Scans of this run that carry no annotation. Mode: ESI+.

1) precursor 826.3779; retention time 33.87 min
59.0601:3; 97.0780:3; 111.0880:4; 171.0821:6; 187.1116:5; 197.0927:9;
198.1040:4; 199.1066:5; 211.1144:3; 215.1041:10; 223.0747:3; 225.0900:26;
226.0983:51; 226.1720:4; 227.1049:12; 243.0993:7; 245.1125:7; 247.1289:8;
249.0900:3; 257.1147:20; 258.1237:100; 258.2626:3; 259.1309:15; 309.1141:4;
551.1660:5; 635.2803:3; 653.2858:4; 713.2977:4

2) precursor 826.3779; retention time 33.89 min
225.0934:3; 243.1030:2; 257.1183:6; 258.1227:30; 259.1243:5; 713.3082:5;
714.3141:3; 741.3003:7; 742.2935:4; 755.3071:3; 759.3082:4; 760.3178:3;
773.3279:100; 773.6595:3; 774.3313:48; 774.5472:3; 775.3409:13; 777.3101:2;
791.3377:26; 792.3400:14; 793.3433:5; 826.3829:3

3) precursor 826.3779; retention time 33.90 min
197.0948:3; 215.1072:6; 225.0903:14; 226.0973:14; 227.1066:4; 243.1023:9;
247.1323:3; 257.1168:16; 258.1237:100; 258.2610:4; 259.1280:16; 260.1258:3;
309.1068:3; 437.1670:3; 635.2716:3; 681.2849:4; 695.2966:3; 713.3054:8;
714.3112:3; 723.2897:3; 741.3030:7; 742.2974:5; 759.3145:3; 773.3272:36;
773.5072:3; 774.3317:22; 775.3311:5; 791.3413:5

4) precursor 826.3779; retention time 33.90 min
171.0820:4; 187.1129:3; 197.0934:10; 198.0986:5; 199.1105:4; 213.0907:4;
215.1030:14; 223.1037:3; 225.0880:35; 226.0967:53; 227.1027:14; 243.0981:13;
245.1127:4; 247.1291:6; 249.0979:3; 257.1153:21; 258.1241:100; 258.2509:4;
259.1279:18; 391.1637:3; 409.1801:3; 453.2048:3; 551.1804:4; 653.2918:3;
713.3044:4; 714.3046:4; 773.3275:5; 774.3159:4

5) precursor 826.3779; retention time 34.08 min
225.0892:2; 257.1158:4; 258.1226:29; 259.1288:5; 309.1132:2; 695.2891:2;
713.3075:5; 731.3166:2; 741.2985:6; 742.3044:3; 755.3051:3; 759.3218:5;
773.3280:100; 773.6456:3; 774.3336:54; 774.6146:2; 775.3347:14; 777.3193:2;
791.3371:29; 792.3425:13; 793.3351:4

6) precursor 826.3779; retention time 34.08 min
197.0937:3; 215.1071:5; 225.0912:11; 226.0952:15; 227.1071:5; 243.0982:7;
247.1329:3; 257.1149:10; 258.1232:100; 258.3255:2; 259.1278:13; 309.1118:3;
653.2802:2; 663.2742:3; 681.2692:3; 695.2881:4; 713.3010:8; 714.3127:3;
731.3154:3; 741.2977:6; 742.3041:3; 755.3201:3; 759.3087:3; 773.3273:31;
774.3342:17; 775.3358:6; 791.3513:3; 792.3494:2

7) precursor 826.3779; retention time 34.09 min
119.0851:3; 171.0799:3; 173.0966:3; 187.1093:3; 197.0958:7; 198.0999:4;
199.1102:2; 215.1060:11; 225.0911:31; 225.1684:3; 226.0964:44; 227.1021:11;
239.1050:3; 241.1065:3; 243.0992:10; 247.1321:7; 249.0822:6; 257.1144:18;
258.1221:100; 259.1274:17; 281.1194:3; 309.1053:3; 421.1717:3; 453.1989:2;
617.2595:3; 635.2797:3; 713.2967:3; 773.3274:4

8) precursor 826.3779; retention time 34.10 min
225.0832:3; 226.0928:4; 243.1103:2; 257.1230:5; 258.1219:35; 259.1305:7;
309.1020:3; 695.2792:3; 713.3073:3; 714.3187:2; 723.2784:3; 731.3154:2;
741.2994:6; 742.2948:2; 755.3198:2; 756.3149:2; 759.3145:4; 773.3278:100;
773.6435:3; 773.8094:2; 774.3326:60; 774.5803:3; 774.6877:3; 775.3304:14;
791.3358:28; 792.3477:16; 793.3552:3

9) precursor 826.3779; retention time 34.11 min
215.1048:7; 225.0905:12; 226.0982:16; 227.1014:6; 243.1021:4; 244.0993:2;
247.1366:2; 257.1134:13; 258.1236:100; 258.3174:2; 259.1270:19; 275.1257:2;
420.1710:2; 681.2806:4; 685.2832:3; 695.2986:4; 696.2938:2; 713.3057:7;
714.3008:4; 723.2869:3; 741.3007:6; 742.3014:3; 755.3182:3; 773.3273:38;
774.3302:20; 775.3396:5; 791.3437:5; 792.3391:3

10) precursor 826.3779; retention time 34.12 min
119.0840:6; 171.0831:5; 173.0935:4; 187.1110:6; 197.0959:8; 198.1072:4;
201.0981:4; 215.1040:12; 225.0903:29; 225.1608:4; 226.0977:52; 227.1079:10;
239.1051:4; 243.1002:11; 245.1159:4; 247.1310:7; 257.1157:19; 258.1228:100;
259.1272:23; 437.1740:4; 635.2636:4; 653.2833:3; 654.2751:4; 681.2789:5;
695.2867:3; 713.2964:6; 741.2943:4; 773.3237:4

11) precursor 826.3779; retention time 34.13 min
111.0939:4; 226.0935:3; 243.1075:3; 257.1119:8; 258.1219:36; 259.1267:5;
309.1066:2; 713.3126:6; 731.3112:3; 732.3206:4; 741.2969:6; 742.3171:4;
755.3181:5; 759.3038:4; 759.3765:2; 773.3275:100; 773.5413:5; 773.6166:4;
773.6985:2; 774.3326:50; 774.5032:6; 774.7294:3; 775.3290:14; 775.4428:3;
778.3114:2; 791.3386:28; 792.3470:12; 793.3419:4

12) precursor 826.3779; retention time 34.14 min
97.0754:3; 197.0955:5; 215.1045:4; 225.0897:8; 226.0976:14; 227.1027:5;
243.0998:7; 245.1227:3; 247.1297:5; 257.1155:12; 258.1229:100; 258.2503:4;
259.1254:19; 260.1296:3; 309.1099:3; 663.2700:3; 695.3049:4; 713.3060:6;
714.3194:3; 732.3268:3; 741.2983:7; 742.2992:5; 755.3177:3; 759.3080:3;
773.3264:32; 774.3331:16; 775.3389:3; 791.3318:5

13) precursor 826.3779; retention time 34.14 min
111.0896:6; 145.1022:4; 159.1137:3; 173.0936:4; 197.0927:7; 198.1015:6;
199.1099:6; 215.1101:6; 225.0900:41; 226.0968:55; 227.1027:15; 237.1169:3;
243.0986:12; 245.1200:5; 247.1273:5; 248.1276:6; 249.0865:3; 257.1175:19;
258.1228:100; 258.2570:4; 259.1287:17; 309.1194:4; 363.1667:4; 437.1738:4;
635.2738:4; 653.2700:4; 695.3049:3; 713.3008:3

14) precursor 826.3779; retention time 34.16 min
111.0863:7; 257.1151:5; 258.1209:34; 275.1201:4; 279.1244:3; 309.1039:3;
531.2238:3; 653.2839:4; 695.2855:3; 713.3008:4; 731.3234:3; 741.2933:7;
742.3075:4; 755.3064:4; 759.3146:7; 773.3276:100; 773.5367:6; 773.6380:3;
774.3323:53; 774.5576:4; 774.7103:3; 775.3410:15; 791.3378:30; 791.5018:3;
792.3434:16; 792.5416:3; 793.3718:4; 809.3969:3

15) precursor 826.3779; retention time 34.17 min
111.0928:3; 213.1012:4; 225.0900:16; 226.0952:20; 227.1014:5; 229.1267:4;
243.0996:7; 245.1099:4; 249.0926:4; 257.1195:10; 258.1231:100; 258.2500:5;
259.1238:15; 260.1272:4; 439.1717:3; 531.2338:3; 635.2764:3; 653.2707:4;
713.3068:4; 714.3096:5; 723.2837:5; 741.3073:5; 773.3251:29; 773.4821:4;
774.3325:18; 775.3429:8; 791.3344:5; 791.3855:4

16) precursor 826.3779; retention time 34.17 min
109.0946:5; 169.0990:6; 171.0818:5; 173.0919:4; 175.0038:4; 197.0968:8;
215.1035:15; 225.0878:35; 226.0971:56; 227.1072:13; 229.1191:8; 243.0967:11;
247.1280:5; 249.0914:5; 257.1125:13; 258.1223:100; 259.1234:17; 363.2041:4;
389.1454:4; 409.1706:6; 419.1606:6; 421.1795:4; 439.1938:5; 653.2751:4;
681.2695:5; 695.3019:5; 714.2891:4; 741.2963:6

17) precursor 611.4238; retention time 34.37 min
69.0720:3; 93.0664:3; 97.0765:11; 107.0833:3; 109.0655:2; 109.1017:3;
111.0895:16; 125.1044:6; 125.1412:3; 133.0953:3; 141.0752:2; 151.1133:3;
153.0884:2; 159.1137:3; 197.1221:2; 217.0466:2; 231.0932:2; 231.1328:3;
247.1409:2; 267.1530:2; 291.0900:2; 317.2066:100; 317.3603:4; 318.2099:14;
319.2153:2; 337.1355:3; 579.3344:2; 611.4330:2

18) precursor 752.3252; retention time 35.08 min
83.0488:17; 97.0783:20; 111.0904:22; 349.1472:14; 377.1506:28; 389.1382:13;
405.1424:52; 406.1494:24; 433.1436:100; 433.2559:13; 434.1461:23; 435.1515:13;
451.1529:84; 452.1591:28; 453.1656:26; 465.1612:20; 479.1812:30; 493.1899:13;
507.1774:37; 508.1811:16; 525.1913:61; 526.1924:21; 539.1984:51; 540.2061:15;
611.2662:25; 639.2546:26; 657.2643:52; 658.2675:24

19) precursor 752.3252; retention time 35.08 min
83.0491:19; 111.0879:18; 333.1587:14; 347.1082:12; 349.1436:12; 359.1383:12;
361.1511:26; 362.1559:11; 377.1424:40; 378.1559:12; 379.1494:13; 387.1313:13;
405.1433:71; 406.1456:19; 407.1782:12; 415.1335:12; 419.1674:9; 423.1674:12;
433.1400:100; 433.3030:9; 434.1465:28; 451.1543:30; 465.1728:12; 479.1826:9;
507.1698:20; 508.1797:19; 525.1851:14; 539.1971:10

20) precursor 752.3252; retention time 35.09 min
55.0560:38; 83.0487:92; 111.0893:25; 321.1232:19; 333.1552:45; 334.1657:22;
346.1255:16; 347.1049:27; 347.1499:21; 349.1518:51; 359.1380:37; 361.1545:53;
362.1546:19; 377.1482:59; 378.1499:21; 379.1571:29; 387.1310:25; 388.1425:30;
389.1458:21; 390.1440:18; 405.1418:100; 406.1487:22; 415.1306:24; 433.1406:100;
434.1463:45; 437.1782:19; 451.1603:26; 507.1793:25

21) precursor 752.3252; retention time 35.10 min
111.0933:10; 361.1510:8; 377.1508:16; 389.1526:12; 405.1439:48; 406.1529:10;
407.1573:8; 433.1409:100; 434.1422:36; 447.1441:9; 451.1505:74; 452.1552:26;
453.1682:12; 465.1635:27; 479.1912:18; 507.1750:46; 508.1767:13; 525.1827:48;
526.1879:15; 539.2027:41; 540.2100:11; 607.2306:11; 611.2613:12; 625.2451:12;
639.2505:25; 640.2485:14; 657.2675:48; 658.2747:19

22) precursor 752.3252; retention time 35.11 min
83.0511:22; 111.0901:12; 333.1605:17; 347.1065:10; 349.1491:13; 359.1368:15;
361.1523:15; 377.1510:34; 379.1445:13; 387.1331:17; 389.1476:19; 405.1456:81;
406.1490:18; 407.1780:10; 415.1332:9; 433.1407:100; 433.2491:8; 434.1426:34;
451.1623:28; 452.1637:17; 453.1987:10; 465.1716:10; 479.1904:16; 507.1788:29;
508.1847:10; 525.1784:8; 539.2010:12; 540.2158:9

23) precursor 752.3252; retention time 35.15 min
83.0482:10; 361.1518:10; 377.1488:14; 389.1519:9; 405.1454:62; 406.1520:16;
433.1409:100; 434.1418:30; 437.1558:11; 447.1392:14; 451.1538:91; 452.1541:38;
453.1667:16; 465.1678:22; 479.1823:24; 493.1934:12; 507.1789:47; 508.1774:14;
525.1890:45; 526.1874:21; 539.2046:37; 540.2122:20; 611.2584:18; 625.2415:12;
639.2551:25; 640.2568:12; 657.2681:51; 658.2667:26

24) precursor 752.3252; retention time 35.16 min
83.0502:20; 333.1620:15; 347.1086:11; 349.1348:6; 361.1574:20; 377.1473:26;
378.1573:8; 379.1444:7; 387.1336:8; 389.1487:10; 405.1462:73; 406.1482:22;
407.1848:8; 415.1272:10; 423.1600:6; 433.1417:100; 434.1447:34; 437.1755:7;
451.1620:22; 452.1601:11; 453.1851:7; 465.1725:9; 479.1781:9; 480.1804:7;
507.1783:22; 508.1852:7; 525.1841:7; 539.2075:7

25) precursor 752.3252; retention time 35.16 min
55.0547:21; 83.0493:72; 331.1455:16; 333.1613:45; 334.1592:15; 346.1359:15;
347.1069:25; 349.1507:31; 350.1490:16; 359.1416:28; 360.1450:19; 361.1534:53;
362.1630:16; 363.1382:16; 377.1475:63; 378.1478:23; 379.1474:21; 387.1358:27;
389.1474:41; 390.1388:21; 405.1409:100; 406.1430:56; 407.1479:17; 415.1298:22;
433.1406:89; 434.1434:32; 451.1665:17; 507.1691:18

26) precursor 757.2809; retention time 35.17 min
97.0774:4; 111.0903:3; 229.1398:5; 509.2270:6; 577.2457:15; 578.2576:6;
579.2285:4; 609.2800:94; 609.5557:3; 610.2783:35; 610.4716:3; 611.2877:8;
621.2426:24; 622.2420:4; 653.2684:49; 653.4744:3; 654.2722:25; 655.2661:6;
665.2341:26; 666.2317:7; 679.2496:6; 697.2563:39; 697.3770:6; 698.2604:19;
699.2686:3; 725.2410:11; 739.2756:4; 757.2795:100

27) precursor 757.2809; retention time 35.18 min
83.0494:10; 109.1009:5; 111.0901:9; 509.2282:22; 510.2228:8; 521.1946:4;
549.2617:5; 551.1967:4; 577.2522:18; 578.2597:5; 579.2440:8; 593.2390:4;
607.2238:4; 609.2772:100; 609.4912:5; 610.2802:34; 611.2872:7; 621.2397:49;
622.2498:13; 623.2384:6; 653.2660:47; 654.2698:23; 655.2550:6; 665.2359:12;
666.2374:7; 679.2526:8; 697.2513:12; 698.2581:8

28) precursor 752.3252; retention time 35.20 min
83.0471:10; 347.1096:9; 377.1471:16; 405.1462:47; 406.1506:19; 433.1417:100;
434.1404:40; 447.1433:11; 451.1541:80; 452.1566:31; 453.1722:11; 463.1893:9;
465.1673:21; 479.1747:24; 480.1837:9; 507.1783:49; 508.1830:19; 511.2036:8;
525.1884:43; 526.1953:13; 539.2059:47; 540.2023:20; 611.2593:14; 625.2411:14;
639.2509:31; 640.2596:12; 657.2670:51; 658.2683:21

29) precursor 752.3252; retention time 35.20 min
83.0486:35; 333.1580:13; 347.1082:7; 349.1507:12; 359.1351:7; 361.1548:16;
377.1504:39; 378.1476:9; 379.1432:12; 387.1304:10; 389.1492:13; 405.1445:62;
406.1490:24; 407.1747:8; 415.1354:9; 423.1568:9; 433.1416:100; 434.1461:35;
451.1640:25; 452.1683:8; 453.1664:8; 463.1884:7; 465.1726:9; 479.1760:11;
507.1790:26; 508.1850:9; 525.1943:10; 539.1992:10

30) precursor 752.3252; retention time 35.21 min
55.0554:24; 83.0487:76; 111.0894:12; 321.1551:12; 333.1596:38; 334.1646:16;
347.1082:21; 349.1572:36; 350.1563:16; 359.1413:35; 360.1429:17; 361.1550:57;
362.1608:18; 363.1474:11; 377.1496:54; 378.1480:22; 379.1493:16; 387.1366:28;
389.1454:26; 390.1414:13; 405.1401:92; 406.1445:36; 407.1754:13; 415.1293:15;
433.1383:100; 434.1449:37; 451.1670:20; 453.1704:11

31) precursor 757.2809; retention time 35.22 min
111.0930:3; 229.1416:4; 507.2105:3; 509.2286:5; 577.2499:15; 578.2568:5;
579.2325:4; 607.2265:3; 609.2776:85; 609.4645:4; 610.2819:39; 611.2828:10;
621.2435:17; 622.2354:6; 623.2390:3; 653.2673:58; 654.2677:28; 655.2734:6;
665.2307:22; 665.3657:3; 666.2341:10; 679.2413:5; 697.2550:42; 698.2596:16;
699.2679:3; 725.2570:9; 726.2594:5; 757.2787:100

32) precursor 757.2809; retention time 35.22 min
111.0893:5; 433.1527:5; 507.2116:8; 509.2276:32; 510.2379:8; 535.2337:5;
549.2515:5; 577.2565:14; 578.2595:7; 579.2401:7; 593.2447:5; 609.2809:100;
609.4618:6; 610.2831:40; 611.2914:8; 621.2433:58; 622.2462:17; 623.2429:6;
653.2682:57; 654.2686:19; 655.2788:5; 665.2266:15; 666.2251:8; 679.2478:10;
680.2416:4; 697.2632:12; 698.2414:5; 725.2579:5

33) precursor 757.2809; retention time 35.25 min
109.0978:4; 229.1413:4; 333.1534:4; 481.2032:4; 507.2135:4; 509.2246:23;
510.2194:10; 521.1970:4; 535.2578:6; 549.2482:5; 577.2516:13; 578.2474:4;
579.2343:10; 607.2347:4; 609.2776:100; 609.4916:4; 610.2799:33; 611.2901:8;
621.2429:49; 622.2468:16; 653.2704:57; 654.2723:20; 655.2755:5; 665.2292:14;
666.2333:6; 679.2507:7; 697.2571:8; 698.2589:5

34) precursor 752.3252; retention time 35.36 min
83.0527:13; 111.0896:14; 347.1035:10; 377.1504:25; 405.1435:57; 406.1447:14;
407.1887:12; 433.1417:100; 434.1444:42; 451.1568:71; 452.1534:26; 453.1691:12;
465.1693:23; 479.1873:20; 507.1772:42; 508.1800:16; 525.1864:36; 526.1912:19;
539.1999:42; 540.2079:15; 611.2515:16; 612.2476:10; 613.2758:10; 625.2455:11;
639.2538:34; 640.2547:9; 657.2675:54; 658.2656:25

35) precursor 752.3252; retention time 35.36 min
83.0493:39; 333.1593:21; 347.1099:15; 349.1399:14; 361.1622:31; 377.1455:34;
378.1552:15; 379.1350:14; 387.1297:11; 389.1649:16; 391.1434:9; 405.1475:97;
406.1519:34; 407.1847:10; 415.1335:10; 423.1614:10; 433.1388:100; 434.1531:35;
435.1691:10; 451.1680:36; 452.1501:19; 453.1805:10; 465.1686:11; 479.1757:15;
507.1819:35; 525.1891:13; 539.1974:11; 611.2537:11

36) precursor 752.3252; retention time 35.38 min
83.0504:19; 111.0921:27; 361.1641:11; 377.1414:13; 405.1477:48; 406.1477:16;
415.1362:11; 433.1426:100; 434.1482:57; 451.1539:98; 452.1555:36; 453.1875:14;
465.1704:15; 467.2073:15; 479.1871:21; 507.1780:63; 508.1750:22; 511.2105:12;
525.1887:61; 526.1937:21; 539.1991:54; 540.2145:24; 611.2545:20; 625.2296:19;
639.2528:35; 657.2686:53; 658.2618:23; 735.3165:11

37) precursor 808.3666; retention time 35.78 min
97.0726:3; 111.0905:13; 125.1025:4; 225.0894:3; 243.1001:4; 245.1162:94;
246.1191:13; 307.1041:3; 309.1161:5; 419.1613:4; 437.1689:4; 469.2055:4;
479.1829:4; 497.1918:6; 515.2033:4; 681.2772:3; 727.2833:6; 728.2908:4;
741.2955:12; 742.3033:7; 759.3113:100; 759.5280:5; 759.6699:3; 760.3140:59;
760.5060:5; 761.3167:14; 773.3311:20; 774.3240:9

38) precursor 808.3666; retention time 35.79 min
225.0883:3; 245.1165:100; 245.2553:3; 246.1203:16; 247.1306:2; 309.1153:4;
391.1802:2; 409.1818:2; 419.1679:5; 437.1724:6; 438.1786:2; 451.1900:3;
469.1954:2; 497.1913:3; 727.2983:2; 741.3030:2; 742.3038:2; 759.3091:17;
759.4462:2; 760.3181:8; 761.3196:3; 773.3375:5; 774.3264:3; 775.3364:2

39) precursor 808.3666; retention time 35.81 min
245.1157:80; 246.1202:9; 309.1108:5; 419.1663:2; 437.1680:3; 469.1949:4;
497.1884:2; 515.1877:2; 727.2804:3; 741.3041:8; 742.3064:6; 743.3057:2;
759.3130:100; 759.6534:2; 759.8806:2; 760.3151:52; 760.6052:3; 760.8354:2;
761.3151:13; 773.3324:11; 774.3274:6; 775.3342:2

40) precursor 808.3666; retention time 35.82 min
225.0918:3; 243.0993:3; 245.1153:100; 245.2484:3; 245.2897:2; 246.1208:15;
309.1095:3; 391.1709:4; 409.1755:4; 419.1645:3; 420.1685:3; 437.1677:5;
465.1690:2; 469.1895:2; 497.1884:3; 741.2935:2; 759.3123:12; 760.3174:7;
761.3309:2; 773.3292:4; 774.3267:3

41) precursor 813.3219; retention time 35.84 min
125.1075:1; 147.1107:1; 251.1616:1; 266.0836:1; 296.0925:1; 539.2008:16;
539.3979:1; 540.2049:6; 540.3371:1; 541.1925:1; 570.2244:3; 571.2161:1;
813.3204:100

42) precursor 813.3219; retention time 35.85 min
266.0894:5; 296.1010:9; 297.1075:5; 539.2006:100; 539.4648:3; 540.2034:29;
541.2117:7; 569.2155:3; 570.2170:26; 571.2180:7; 813.3218:48

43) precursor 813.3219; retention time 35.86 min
266.0898:22; 267.0963:5; 269.1145:3; 295.0945:7; 296.1003:28; 297.1024:12;
298.1171:4; 511.2081:5; 539.2011:100; 539.4560:3; 539.5040:2; 540.2059:34;
540.3463:3; 541.2152:10; 542.2194:2; 569.2098:12; 570.2201:22; 571.2223:8;
813.3243:5

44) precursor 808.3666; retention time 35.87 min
245.1155:74; 245.2379:3; 246.1220:11; 309.1076:5; 391.1613:2; 437.1723:3;
438.1709:2; 469.1934:5; 497.1904:4; 498.1945:3; 699.2943:2; 727.2876:4;
728.2884:2; 741.3024:10; 742.3042:4; 759.3115:100; 759.8938:2; 760.3156:51;
760.5632:3; 760.6292:2; 761.3209:14; 773.3348:12; 774.3250:7; 808.3740:8

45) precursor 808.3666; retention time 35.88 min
225.0887:3; 243.0980:2; 245.1153:100; 245.3022:2; 246.1180:19; 309.1070:2;
391.1697:2; 409.1813:2; 419.1636:3; 437.1665:5; 497.1926:3; 741.3013:3;
759.3138:11; 760.3109:7; 773.3257:3; 774.3304:3

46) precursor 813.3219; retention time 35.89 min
111.0938:1; 163.1013:1; 266.0866:1; 296.1087:1; 297.1158:1; 539.1996:18;
539.3947:1; 540.2043:5; 540.3420:1; 541.2126:1; 570.2205:4; 571.2153:1;
813.3203:100

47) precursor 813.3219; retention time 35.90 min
266.0879:6; 296.1000:9; 297.1092:5; 539.2026:100; 540.2009:32; 540.4054:2;
541.2147:6; 569.2110:4; 570.2197:30; 571.2230:8; 813.3186:51

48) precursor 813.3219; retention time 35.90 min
111.0918:2; 266.0912:24; 267.0957:5; 295.0934:9; 296.0989:23; 297.1061:16;
298.1129:4; 511.2066:4; 539.2013:100; 539.4658:2; 540.2034:34; 541.2087:9;
542.2209:2; 569.2131:13; 570.2182:20; 571.2231:8; 813.3323:5

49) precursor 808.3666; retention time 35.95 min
245.1154:78; 245.2723:2; 246.1201:13; 309.1072:3; 419.1561:3; 437.1769:3;
438.1680:3; 465.1647:3; 469.1939:4; 470.2050:3; 479.1652:3; 497.2022:5;
498.1877:2; 727.2850:3; 741.2991:11; 742.2966:4; 759.3114:100; 759.6155:3;
760.3176:56; 760.5331:4; 761.3124:13; 773.3326:16; 773.4718:2; 774.3296:7;
808.3741:10

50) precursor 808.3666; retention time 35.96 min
245.1158:100; 246.1190:13; 309.1059:2; 391.1631:4; 409.1706:2; 419.1649:3;
437.1709:3; 455.1886:2; 469.1935:2; 497.1907:2; 741.2981:3; 759.3144:13;
760.3196:6; 773.3219:4

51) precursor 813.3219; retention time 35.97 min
111.0906:1; 125.0990:2; 126.1090:1; 249.1404:1; 266.0916:1; 275.1410:1;
296.0974:3; 308.2407:1; 431.2111:1; 436.2157:1; 464.1745:1; 509.2281:1;
516.3081:1; 539.2031:15; 539.3424:2; 539.4697:1; 540.2043:5; 541.2160:1;
570.2234:2; 571.2048:1; 571.2512:1; 599.1962:1; 666.2936:1; 761.4298:1;
763.3315:1; 797.4753:1; 811.5045:1; 813.3223:100

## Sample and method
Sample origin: Sarcandra hainanensis
Acquired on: 6520B Q-TOF LC/MS
This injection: material: plant extract
Title: UPLC-MS/MS data of Sarcandra hainanensis extract
